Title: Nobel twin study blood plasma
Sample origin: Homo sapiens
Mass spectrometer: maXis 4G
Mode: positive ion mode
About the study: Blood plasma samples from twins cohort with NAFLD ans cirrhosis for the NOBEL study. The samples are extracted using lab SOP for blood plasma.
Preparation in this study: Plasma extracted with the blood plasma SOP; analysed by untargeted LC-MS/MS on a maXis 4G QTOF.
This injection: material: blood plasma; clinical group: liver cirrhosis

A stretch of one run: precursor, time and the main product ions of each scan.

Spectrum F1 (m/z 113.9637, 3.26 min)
m_z <- c(113.964, 97.987)
h <- c(999, 93)

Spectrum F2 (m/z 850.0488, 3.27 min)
m_z <- c(850.046, 810.015, 809.000, 807.999, 753.204, 697.162, 675.996, 675.958, 644.017, 631.055, 552.962, 543.949, 527.349, 423.873)
h <- c(321, 47, 242, 999, 47, 72, 87, 48, 51, 48, 58, 47, 68, 46)

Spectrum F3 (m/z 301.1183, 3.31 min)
m_z <- c(301.121, 299.205, 283.108, 255.114, 242.104, 241.094, 240.093, 229.098, 226.068, 213.099, 210.091, 207.067, 198.083, 197.072)
h <- c(633, 191, 999, 313, 195, 861, 203, 163, 242, 218, 210, 385, 151, 151)

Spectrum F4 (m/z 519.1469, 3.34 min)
m_z <- c(519.140, 507.496, 498.999, 498.493, 451.500, 442.473, 431.885, 360.147, 345.148, 344.118, 343.117, 229.049, 224.104, 207.067)
h <- c(999, 411, 181, 160, 105, 172, 134, 111, 195, 119, 970, 117, 163, 131)

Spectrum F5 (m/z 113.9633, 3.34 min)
m_z <- c(113.964, 90.949, 86.096)
h <- c(999, 111, 90)

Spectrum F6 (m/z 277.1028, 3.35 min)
m_z <- c(277.106, 256.000, 232.169, 214.155, 211.984, 201.047, 173.042, 165.088, 141.998, 137.903, 130.064, 127.073, 112.996, 82.067)
h <- c(999, 68, 372, 58, 99, 60, 68, 53, 63, 61, 56, 65, 88, 83)

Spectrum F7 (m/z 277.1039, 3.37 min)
m_z <- c(277.105, 236.890, 236.032, 235.101, 233.175, 232.171, 231.941, 228.119, 194.026, 165.994, 155.002, 141.021, 140.945, 120.080)
h <- c(999, 52, 44, 36, 44, 23, 29, 39, 41, 40, 62, 19, 41, 59)

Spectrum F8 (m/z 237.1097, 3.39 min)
m_z <- c(237.111, 213.061, 209.050, 196.961, 177.087, 174.037, 152.956, 145.995, 142.037, 134.988, 128.025, 113.964, 94.073, 83.012)
h <- c(888, 207, 262, 166, 999, 192, 242, 187, 182, 192, 192, 197, 166, 192)

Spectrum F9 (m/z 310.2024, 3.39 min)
m_z <- c(310.204, 308.184, 282.116, 266.067, 251.129, 240.106, 233.114, 157.045, 121.098, 107.086, 102.105, 93.071, 85.029, 85.005)
h <- c(999, 82, 46, 39, 80, 46, 42, 44, 46, 38, 40, 42, 193, 56)

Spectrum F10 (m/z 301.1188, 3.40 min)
m_z <- c(299.150, 284.110, 283.108, 255.114, 241.095, 239.083, 227.115, 226.082, 213.103, 212.101, 199.121, 197.071, 183.087, 169.085)
h <- c(77, 180, 999, 722, 351, 68, 106, 112, 100, 154, 73, 126, 80, 74)

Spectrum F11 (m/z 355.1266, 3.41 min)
m_z <- c(355.129, 353.242, 353.177, 353.155, 324.107, 323.098, 296.217, 293.144, 280.107, 280.082, 239.096, 237.110, 169.086, 161.131)
h <- c(883, 89, 111, 97, 272, 999, 77, 72, 74, 60, 61, 63, 81, 70)

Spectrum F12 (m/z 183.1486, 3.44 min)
m_z <- c(183.146, 161.973, 159.968, 157.144, 156.140, 149.085, 141.960, 136.047, 124.082, 123.120, 123.083, 99.947, 97.969, 80.942)
h <- c(570, 136, 261, 92, 999, 72, 386, 101, 131, 90, 81, 83, 239, 70)

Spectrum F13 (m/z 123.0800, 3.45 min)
m_z <- c(123.082, 113.961, 110.032, 89.938, 82.063, 81.036)
h <- c(999, 38, 121, 121, 118, 118)

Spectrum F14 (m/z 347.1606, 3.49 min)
m_z <- c(347.162, 329.136, 316.142, 315.137, 301.151, 277.023, 269.130, 247.153, 216.124, 215.118, 192.837, 187.121, 186.113, 101.022)
h <- c(985, 35, 72, 138, 53, 41, 108, 41, 222, 999, 36, 138, 33, 160)

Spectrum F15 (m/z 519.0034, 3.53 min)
m_z <- c(517.234, 507.499, 499.000, 498.494, 481.046, 451.789, 445.926, 428.010, 413.996, 405.275, 397.114, 377.967, 175.988, 133.107)
h <- c(173, 410, 153, 999, 150, 133, 137, 127, 127, 130, 150, 137, 140, 127)

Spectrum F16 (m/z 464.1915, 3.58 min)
m_z <- c(464.193, 361.092, 304.113, 290.167, 289.162, 288.161, 204.075, 203.070, 186.148, 175.074, 171.043, 150.091, 137.059, 115.054)
h <- c(673, 36, 27, 26, 176, 999, 90, 383, 27, 29, 28, 28, 152, 27)

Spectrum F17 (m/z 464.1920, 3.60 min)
m_z <- c(464.194, 372.083, 290.163, 289.165, 288.161, 223.061, 204.077, 203.072, 175.061, 157.015, 144.061, 137.059, 133.063, 119.085)
h <- c(828, 43, 81, 180, 999, 36, 36, 609, 39, 38, 39, 157, 36, 44)

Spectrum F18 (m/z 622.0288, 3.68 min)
m_z <- c(622.028, 540.000, 477.988, 415.975, 413.974, 393.967, 291.933, 290.930, 289.942, 274.934, 269.937, 254.928, 247.935, 245.935)
h <- c(999, 105, 70, 55, 33, 48, 42, 42, 51, 52, 71, 33, 33, 38)

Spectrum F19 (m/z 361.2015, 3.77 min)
m_z <- c(361.202, 338.003, 327.142, 301.115, 299.032, 298.322, 203.096, 197.065, 166.944, 163.113, 145.064, 134.020, 125.085, 109.143)
h <- c(999, 221, 191, 226, 300, 269, 248, 235, 209, 187, 209, 191, 200, 209)

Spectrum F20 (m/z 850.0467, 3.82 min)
m_z <- c(850.050, 809.007, 808.962, 808.003, 793.436, 675.932, 602.962, 532.414, 527.255, 523.954, 279.111, 248.911, 246.920, 245.930)
h <- c(284, 103, 68, 999, 54, 61, 58, 66, 73, 90, 55, 57, 61, 92)

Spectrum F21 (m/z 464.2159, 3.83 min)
m_z <- c(464.218, 426.769, 392.967, 365.018, 346.181, 332.180, 317.151, 298.123, 297.122, 288.131, 269.130, 226.000, 209.106, 180.104)
h <- c(999, 44, 50, 43, 43, 64, 51, 74, 391, 43, 44, 50, 77, 82)

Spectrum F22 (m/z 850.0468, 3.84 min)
m_z <- c(850.044, 845.954, 809.004, 808.000, 675.987, 621.983, 603.972, 597.262, 558.145, 482.273, 426.076, 319.935, 299.933, 227.923)
h <- c(196, 66, 187, 999, 78, 61, 64, 99, 73, 61, 60, 82, 75, 81)

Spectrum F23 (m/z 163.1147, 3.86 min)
m_z <- c(163.114, 146.109, 145.062, 145.000, 140.058, 137.055, 128.088, 127.093, 125.985, 121.009, 117.056, 113.965, 89.040, 80.948)
h <- c(999, 99, 105, 105, 116, 133, 102, 95, 119, 99, 139, 112, 122, 99)

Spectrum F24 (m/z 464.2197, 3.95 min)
m_z <- c(464.217, 462.263, 357.149, 330.163, 302.172, 299.134, 297.122, 223.102, 201.148, 181.129, 181.106, 134.096, 132.992, 105.071)
h <- c(671, 122, 111, 144, 108, 133, 999, 144, 111, 146, 125, 119, 119, 111)

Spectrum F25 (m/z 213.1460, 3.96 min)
m_z <- c(213.147, 208.059, 201.106, 185.009, 161.061, 161.021, 153.128, 135.118, 133.105, 129.930, 123.113)
h <- c(999, 86, 92, 50, 81, 47, 76, 55, 112, 102, 71)

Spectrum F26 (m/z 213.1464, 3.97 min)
m_z <- c(213.148, 200.926, 195.148, 173.987, 167.011, 166.122, 162.009, 143.992, 135.081, 131.931, 115.075, 105.073, 86.952)
h <- c(999, 57, 85, 65, 63, 74, 172, 49, 65, 106, 85, 112, 79)

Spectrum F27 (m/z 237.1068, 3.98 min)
m_z <- c(237.106, 226.043, 212.956, 195.177, 195.120, 194.990, 194.095, 193.091, 171.809, 145.100, 127.930, 124.040, 100.990, 97.102)
h <- c(999, 205, 124, 124, 149, 131, 407, 298, 124, 145, 145, 124, 117, 163)

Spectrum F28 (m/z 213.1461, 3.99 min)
m_z <- c(213.146, 200.054, 196.102, 172.955, 170.962, 170.189, 163.148, 155.002, 145.074, 137.099, 125.983, 111.964, 109.103, 90.903)
h <- c(999, 222, 227, 187, 166, 126, 192, 207, 182, 197, 172, 131, 237, 207)

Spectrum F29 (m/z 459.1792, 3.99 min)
m_z <- c(459.175, 457.222, 441.308, 434.665, 377.052, 305.313, 250.956, 235.117, 220.916, 188.991, 178.890, 149.134, 142.940, 96.103)
h <- c(258, 160, 164, 178, 188, 164, 178, 277, 174, 155, 202, 160, 999, 235)

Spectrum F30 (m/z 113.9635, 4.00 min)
m_z <- c(114.091, 114.055, 114.026, 113.964, 113.067, 113.025, 112.989, 112.966)
h <- c(309, 208, 38, 999, 161, 66, 63, 93)

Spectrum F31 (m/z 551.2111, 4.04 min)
m_z <- c(551.212, 527.492, 526.994, 523.955, 507.997, 455.300, 454.293, 453.175, 433.956, 376.180, 375.178, 269.984, 197.080, 140.068)
h <- c(554, 101, 382, 129, 183, 141, 589, 103, 120, 220, 999, 108, 192, 129)

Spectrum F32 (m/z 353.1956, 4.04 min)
m_z <- c(305.969, 291.192, 277.094, 255.112, 233.082, 208.814, 198.088, 198.067, 197.080, 181.085, 179.108, 176.065, 114.953, 84.080)
h <- c(103, 86, 82, 92, 80, 82, 119, 94, 999, 107, 84, 80, 88, 105)

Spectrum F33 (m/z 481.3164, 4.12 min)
m_z <- c(481.313, 456.120, 445.292, 391.268, 384.972, 341.027, 303.188, 269.198, 267.152, 240.151, 155.086, 145.017, 135.012, 115.077)
h <- c(999, 155, 411, 165, 158, 165, 179, 148, 151, 155, 172, 158, 148, 176)

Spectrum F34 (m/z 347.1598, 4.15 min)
m_z <- c(347.163, 329.151, 315.135, 305.145, 233.132, 231.113, 216.096, 215.113, 212.092, 189.104, 185.102, 174.089, 136.076, 115.038)
h <- c(999, 229, 171, 114, 141, 322, 162, 138, 130, 92, 83, 110, 135, 95)

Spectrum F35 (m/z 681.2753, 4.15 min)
m_z <- c(602.677, 565.783, 512.460, 493.192, 431.174, 429.166, 357.138, 299.137, 297.165, 256.177, 248.154, 226.108, 194.099, 191.058)
h <- c(157, 171, 171, 143, 175, 611, 157, 999, 143, 168, 168, 140, 157, 185)

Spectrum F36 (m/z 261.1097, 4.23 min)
m_z <- c(261.106, 245.134, 232.988, 208.131, 179.036, 172.801, 167.085, 164.929, 158.995, 158.965, 157.105, 145.060, 137.012, 80.948)
h <- c(999, 141, 96, 125, 99, 160, 93, 74, 122, 77, 125, 128, 99, 67)

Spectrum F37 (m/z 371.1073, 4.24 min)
m_z <- c(371.109, 369.192, 353.234, 351.207, 346.357, 330.148, 297.996, 249.152, 228.865, 185.095, 149.085, 148.076, 143.001, 129.068)
h <- c(549, 66, 59, 49, 53, 67, 60, 60, 57, 50, 90, 999, 47, 54)

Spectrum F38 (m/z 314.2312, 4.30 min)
m_z <- c(314.233, 299.137, 255.161, 253.141, 241.138, 224.998, 196.077, 157.053, 144.101, 134.056, 117.068, 93.068, 91.053, 85.027)
h <- c(999, 254, 173, 72, 67, 74, 63, 79, 74, 79, 77, 122, 67, 615)

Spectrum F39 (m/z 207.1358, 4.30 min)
m_z <- c(207.138, 191.101, 184.995, 164.963, 164.101, 156.964, 137.128, 132.016, 128.984, 121.089, 119.036, 104.980, 95.021, 80.955)
h <- c(999, 130, 190, 145, 190, 100, 160, 185, 165, 165, 120, 210, 205, 130)

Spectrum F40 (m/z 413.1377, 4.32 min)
m_z <- c(370.168, 333.132, 272.204, 271.206, 254.199, 253.191, 250.222, 214.167, 182.105, 169.099, 160.943, 157.100, 147.115, 142.937)
h <- c(59, 64, 75, 89, 135, 59, 59, 76, 68, 89, 64, 62, 64, 999)

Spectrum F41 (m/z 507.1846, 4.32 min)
m_z <- c(502.171, 485.166, 484.164, 461.149, 445.144, 443.147, 441.089, 425.144, 213.971, 213.161, 195.957, 177.135, 136.924, 113.964)
h <- c(333, 273, 228, 367, 303, 999, 307, 240, 314, 217, 225, 187, 240, 258)

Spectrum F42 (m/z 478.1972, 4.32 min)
m_z <- c(478.201, 451.221, 401.151, 390.195, 376.157, 372.162, 346.154, 319.158, 318.165, 303.145, 292.130, 253.192, 239.116, 144.937)
h <- c(999, 147, 137, 252, 175, 160, 144, 147, 345, 166, 144, 185, 128, 140)

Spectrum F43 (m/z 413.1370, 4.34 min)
m_z <- c(413.139, 352.171, 345.215, 334.891, 271.203, 254.196, 253.201, 239.171, 213.164, 198.133, 183.116, 160.952, 145.105, 142.939)
h <- c(129, 74, 49, 47, 80, 184, 90, 51, 55, 52, 43, 71, 56, 999)

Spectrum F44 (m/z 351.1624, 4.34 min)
m_z <- c(351.167, 255.193, 254.200, 253.193, 223.108, 195.099, 169.106, 167.082, 159.106, 143.085, 141.072, 137.061, 115.053, 83.021)
h <- c(647, 121, 114, 999, 132, 117, 114, 192, 128, 124, 124, 114, 139, 135)

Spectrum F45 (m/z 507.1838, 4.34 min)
m_z <- c(461.158, 459.114, 444.147, 443.145, 441.099, 407.119, 361.158, 343.133, 234.955, 229.944, 213.968, 164.923, 136.920, 113.964)
h <- c(343, 236, 298, 999, 246, 302, 333, 281, 270, 350, 232, 229, 298, 337)

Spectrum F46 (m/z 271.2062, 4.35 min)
m_z <- c(271.208, 253.197, 251.037, 211.150, 197.136, 183.114, 161.098, 160.124, 147.114, 145.101, 137.101, 131.084, 97.064, 81.069)
h <- c(999, 559, 80, 111, 111, 89, 115, 79, 164, 101, 104, 91, 234, 137)

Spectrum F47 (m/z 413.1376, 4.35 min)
m_z <- c(413.136, 411.217, 354.210, 331.203, 318.279, 279.041, 271.199, 254.199, 253.196, 238.107, 236.939, 160.946, 142.939, 117.071)
h <- c(92, 69, 61, 58, 77, 58, 73, 194, 98, 70, 74, 76, 999, 63)

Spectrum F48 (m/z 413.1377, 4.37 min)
m_z <- c(413.138, 411.256, 352.177, 350.855, 265.044, 254.198, 238.148, 223.110, 216.963, 178.051, 161.099, 154.078, 147.111, 142.940)
h <- c(312, 95, 95, 97, 97, 210, 120, 115, 108, 87, 102, 110, 110, 999)

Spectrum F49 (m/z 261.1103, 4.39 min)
m_z <- c(261.107, 245.141, 227.088, 203.049, 202.090, 199.787, 186.991, 176.978, 161.014, 152.077, 141.954, 106.994, 97.101, 80.947)
h <- c(999, 72, 82, 101, 75, 95, 75, 160, 108, 131, 137, 65, 121, 104)

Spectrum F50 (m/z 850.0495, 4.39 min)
m_z <- c(850.052, 808.998, 807.998, 695.993, 608.373, 543.958, 439.997, 414.027, 361.905, 357.942, 250.820, 248.915, 173.005, 149.953)
h <- c(250, 299, 999, 58, 57, 58, 57, 58, 50, 52, 52, 86, 53, 52)

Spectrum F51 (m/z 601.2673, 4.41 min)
m_z <- c(601.270, 583.264, 510.229, 304.133, 303.134, 300.144, 299.140, 297.127, 285.123, 267.112, 241.133, 225.105, 215.116, 184.072)
h <- c(907, 162, 103, 115, 160, 193, 999, 146, 332, 229, 235, 220, 111, 106)

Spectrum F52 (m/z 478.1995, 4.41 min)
m_z <- c(478.195, 458.005, 390.181, 378.173, 373.153, 333.186, 274.126, 266.176, 249.161, 171.117, 164.154, 151.111, 149.023, 147.961)
h <- c(999, 199, 353, 244, 214, 233, 180, 199, 165, 222, 173, 192, 176, 173)

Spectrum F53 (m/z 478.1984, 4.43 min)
m_z <- c(478.202, 450.204, 377.176, 327.100, 319.156, 297.082, 259.115, 247.084, 227.929, 206.122, 199.124, 135.102, 122.025, 97.064)
h <- c(999, 148, 204, 155, 278, 144, 196, 137, 174, 144, 148, 178, 148, 192)

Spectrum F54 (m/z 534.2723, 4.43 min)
m_z <- c(517.011, 479.197, 453.925, 429.014, 422.190, 415.299, 395.485, 363.252, 342.218, 341.234, 340.230, 207.031, 158.104, 158.081)
h <- c(125, 158, 122, 164, 135, 276, 174, 194, 148, 562, 999, 118, 135, 181)

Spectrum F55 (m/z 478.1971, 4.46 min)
m_z <- c(478.197, 450.195, 428.976, 411.738, 390.187, 346.164, 344.138, 318.168, 302.939, 298.129, 226.104, 211.128, 184.083, 162.077)
h <- c(999, 330, 164, 214, 164, 345, 185, 298, 160, 298, 167, 200, 218, 174)

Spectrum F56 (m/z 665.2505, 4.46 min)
m_z <- c(529.210, 456.163, 443.136, 333.105, 316.107, 315.134, 291.100, 272.113, 269.093, 233.090, 232.072, 205.105, 188.066, 162.053)
h <- c(153, 147, 243, 999, 211, 842, 249, 163, 160, 255, 182, 227, 233, 201)

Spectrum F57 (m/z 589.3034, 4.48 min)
m_z <- c(589.299, 465.230, 464.215, 406.206, 405.207, 374.193, 348.204, 347.205, 346.195, 333.185, 331.172, 299.138, 184.073, 111.122)
h <- c(999, 262, 511, 125, 145, 132, 220, 194, 444, 330, 123, 218, 213, 132)

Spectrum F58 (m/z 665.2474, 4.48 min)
m_z <- c(629.212, 455.917, 453.175, 334.109, 333.106, 315.138, 315.097, 269.093, 243.108, 232.075, 229.095, 188.067, 176.016, 146.065)
h <- c(184, 158, 217, 260, 844, 999, 539, 171, 194, 240, 158, 427, 177, 164)

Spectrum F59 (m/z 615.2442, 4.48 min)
m_z <- c(613.231, 612.341, 584.254, 583.257, 582.250, 427.194, 426.761, 415.996, 396.171, 318.112, 301.122, 300.074, 123.082, 104.104)
h <- c(136, 116, 125, 386, 999, 122, 119, 156, 156, 114, 159, 119, 148, 193)

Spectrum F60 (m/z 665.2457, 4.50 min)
m_z <- c(558.448, 540.985, 467.210, 443.150, 341.104, 333.107, 315.129, 293.091, 244.103, 233.091, 205.096, 188.070, 173.053, 171.119)
h <- c(168, 188, 249, 387, 207, 999, 655, 172, 184, 207, 429, 628, 199, 180)
